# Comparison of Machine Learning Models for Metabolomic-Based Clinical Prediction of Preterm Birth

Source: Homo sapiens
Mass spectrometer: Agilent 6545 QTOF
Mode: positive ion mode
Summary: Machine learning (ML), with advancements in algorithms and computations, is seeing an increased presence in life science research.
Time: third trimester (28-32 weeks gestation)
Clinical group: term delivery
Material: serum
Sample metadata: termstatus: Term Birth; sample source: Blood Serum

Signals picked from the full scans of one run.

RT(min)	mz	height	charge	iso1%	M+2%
6.80	142.122	1.4e3	-	-	-
6.80	785.484	1.0e3	1	36	-
6.80	112.059	9.4e2	-	-	-
6.80	426.250	3.9e3	2	41	-
6.80	423.197	3.8e3	1	21	-
6.80	323.182	8.2e2	-	-	-
6.81	399.197	1.5e3	-	-	-
6.81	267.119	3.3e3	1	15	-
6.81	178.122	1.3e3	-	-	-
6.81	123.080	8.9e2	-	-	-
6.81	200.104	8.5e2	-	-	-
6.81	667.385	7.7e2	-	-	-
6.82	249.145	4.0e3	1	18	-
6.82	623.359	8.6e2	1	35	-
6.83	277.104	4.8e3	1	14	-
6.83	345.187	1.3e3	-	-	-
6.83	210.146	8.6e2	-	-	-
6.83	445.785	8.4e2	-	-	-
6.83	126.548	1.8e3	-	-	-
6.83	217.081	1.4e3	-	-	-
6.83	339.176	1.3e3	-	-	-
6.83	423.772	9.0e2	-	-	-
6.84	370.258	3.6e3	1	18	-
6.84	448.263	3.2e3	2	45	-
6.84	292.189	2.3e3	1	22	-
6.84	211.595	1.4e3	2	30	-
6.85	271.189	1.5e3	-	-	-
6.85	463.285	1.3e3	-	-	-
6.85	155.106	1.1e3	-	-	-
6.85	229.142	1.1e3	-	-	-
6.85	437.272	8.6e2	-	-	-
6.85	205.120	8.2e2	-	-	-
6.85	164.077	1.4e3	-	-	-
6.85	470.778	1.2e3	2	39	-
6.85	247.153	1.1e3	-	-	-
6.85	289.200	9.3e2	-	-	-
6.86	219.174	1.7e3	-	-	-
6.86	407.203	9.1e2	-	-	-
6.87	277.140	2.8e3	1	18	-
6.87	470.276	2.6e3	1	18	-
6.88	315.177	8.3e2	-	-	-
6.88	492.289	1.9e3	2	54	-
6.88	389.213	1.8e3	1	19	-
6.89	242.175	1.1e3	-	-	-
6.90	264.157	3.3e3	-	-	-
6.90	373.218	1.3e3	-	-	-
6.90	337.124	5.8e3	1	13	-
6.90	263.161	3.2e3	-	-	-
6.90	325.161	1.0e3	-	-	-
6.91	301.197	2.8e3	1	17	-
6.91	238.144	2.5e3	-	-	-
6.91	514.302	1.4e3	2	52	-
6.91	473.234	1.1e3	-	-	-
6.91	295.069	1.7e3	-	-	-
6.91	331.151	1.1e3	-	-	-
6.91	262.141	1.1e3	-	-	-
6.92	195.137	3.3e3	1	13	-
6.92	271.151	1.8e3	-	-	-
6.92	230.175	1.7e3	-	-	-
6.92	355.171	1.1e3	-	-	-
6.92	411.227	9.5e2	2	38	-
6.92	215.164	8.3e2	-	-	-
6.92	310.086	7.7e2	-	-	-
6.92	157.123	5.5e3	1	10	-
6.92	287.080	2.0e3	-	-	-
6.92	367.172	1.1e3	-	-	-
6.92	346.162	1.0e3	-	-	-
6.92	332.068	9.3e2	-	-	-
6.92	459.165	9.3e2	-	-	-
6.92	309.061	9.2e2	-	-	-
6.92	121.543	9.2e2	-	-	-
6.92	97.101	9.2e2	-	-	-
6.92	202.120	8.0e2	-	-	-
6.93	153.091	3.3e3	1	13	-
6.93	471.192	2.9e3	1	19	-
6.93	302.044	2.1e3	1	13	-
6.93	298.073	1.5e3	-	-	-
6.93	167.065	1.1e3	-	-	-
6.93	645.314	9.1e2	-	-	-
6.93	274.049	7.6e2	-	-	-
6.93	132.549	5.6e3	-	-	-
6.93	203.127	3.6e3	1	12	-
6.93	112.036	3.1e3	-	-	-
6.93	142.056	2.7e3	-	-	-
6.93	282.101	2.7e3	-	-	-
6.93	107.086	2.2e3	-	-	-
6.93	288.154	2.0e3	-	-	-
6.93	465.176	1.6e3	1	21	-
6.93	458.158	1.4e3	-	-	-
6.93	133.051	9.7e2	-	-	-
6.93	215.104	9.2e2	-	-	-
6.93	212.019	8.1e2	-	-	-
6.94	135.080	3.1e3	1	9	-
6.94	198.185	2.0e3	-	-	-
6.94	490.273	1.7e3	1	27	-
6.94	323.146	7.5e2	-	-	-
6.95	209.117	4.4e3	1	11	-
6.95	91.054	1.1e3	-	-	-
6.95	180.174	8.4e2	-	-	-
6.95	149.540	7.8e2	-	-	-
6.95	326.051	7.8e2	-	-	-
6.95	223.094	4.2e3	1	17	-
6.95	417.244	1.0e3	-	-	-
6.95	536.315	1.0e3	2	47	-
6.96	241.119	1.4e3	1	26	-
6.96	455.253	7.4e2	-	-	-
6.96	423.197	2.1e3	1	25	-
6.96	433.240	1.2e3	-	-	-
6.96	158.153	1.2e3	-	-	-
6.97	217.046	2.7e3	-	-	-
6.97	251.161	1.9e3	-	-	-
6.97	137.523	1.1e3	-	-	-
6.97	283.114	9.9e2	-	-	-
6.97	163.039	4.6e3	1	11	-
6.97	355.208	1.7e3	-	-	-
6.97	277.132	1.0e3	-	-	-
6.97	331.208	8.1e2	-	-	-
6.98	279.038	2.1e3	-	-	-
6.98	270.962	7.7e2	-	-	-
6.98	477.266	7.6e2	-	-	-
6.98	193.120	3.0e3	-	-	-
6.99	249.109	1.5e3	-	-	-
6.99	293.099	1.1e3	-	-	-
7.00	161.552	1.2e3	-	-	-
7.00	337.161	3.2e3	1	17	-
7.00	287.084	1.3e3	-	-	-
7.00	165.091	8.3e2	-	-	-
7.00	252.158	7.9e2	-	-	-
7.01	324.213	8.8e2	-	-	-
7.02	343.090	1.1e3	-	-	-
7.03	237.109	5.0e3	1	11	-
7.03	425.212	9.5e2	-	-	-
7.03	209.152	7.7e2	-	-	-
7.03	253.140	1.7e3	-	-	-
7.04	186.148	3.5e3	1	12	-
7.04	265.140	1.8e3	-	-	-
7.04	491.317	1.5e3	1	27	-
7.04	447.291	2.5e3	1	23	-
7.04	173.165	1.8e3	-	-	-
7.04	128.951	1.7e3	-	-	-
7.05	337.197	9.5e2	-	-	-
7.06	483.255	1.1e3	-	-	-
7.06	175.075	1.1e3	-	-	-
7.06	119.086	9.4e2	-	-	-
7.07	233.115	2.0e3	-	-	-
7.07	292.152	3.2e3	-	-	-
7.07	535.343	2.7e3	-	-	-
7.07	255.099	8.8e2	-	-	-
7.08	579.369	3.5e3	1	28	-
7.08	223.130	1.6e3	-	-	-
7.08	189.022	1.5e3	-	-	-
7.08	230.048	1.3e3	-	-	-
7.08	235.027	8.7e2	-	-	-
7.08	326.194	1.4e3	-	-	-
7.08	133.065	1.3e3	-	-	-
7.09	214.180	9.6e2	-	-	-
7.09	191.163	7.8e2	-	-	-
7.09	91.007	7.4e2	-	-	-
7.09	667.422	4.5e3	1	31	-
7.09	279.156	3.9e3	1	19	-
7.09	221.114	2.4e3	-	-	-
7.09	253.104	2.1e3	-	-	-
7.10	237.165	9.5e2	-	-	-
7.11	623.396	4.3e3	1	27	-
7.11	291.119	7.7e2	-	-	-
7.11	315.177	5.1e3	1	16	-
7.11	142.976	1.1e3	-	-	-
7.12	107.967	8.8e2	-	-	-
7.13	711.448	3.1e3	1	30	-
7.13	327.176	1.8e3	1	17	-
7.13	408.767	8.6e2	-	-	-
7.13	367.218	2.9e3	2	38	-
7.13	291.156	1.4e3	-	-	-
7.13	407.202	1.2e3	-	-	-
7.14	101.950	1.3e3	-	-	-
7.14	400.253	8.5e2	2	53	-
7.15	411.244	4.2e3	2	46	-
7.15	389.232	4.0e3	2	42	-
7.15	755.474	1.8e3	-	-	-
7.15	422.266	9.0e2	-	-	-
7.16	270.205	1.6e3	1	18	-
7.16	145.065	1.1e3	-	-	-
7.16	430.780	9.6e2	-	-	-
7.16	433.259	4.6e3	2	38	-
7.16	455.271	3.5e3	2	46	-
7.16	292.188	2.0e3	-	-	-
7.16	209.114	1.6e3	-	-	-
7.16	269.136	1.5e3	-	-	-
7.16	117.069	8.5e2	-	-	-
7.17	537.301	1.7e3	1	22	-
7.17	452.793	8.4e2	2	54	-
7.17	583.307	2.0e3	1	26	-
7.17	295.069	1.7e3	-	-	-
7.17	799.500	1.2e3	1	36	-
7.17	286.957	8.9e2	-	-	-
7.17	205.119	8.6e2	-	-	-
7.18	185.569	1.4e3	-	-	-
7.18	439.192	9.2e2	-	-	-
7.18	398.108	9.0e2	-	-	-
7.18	107.085	8.7e2	-	-	-
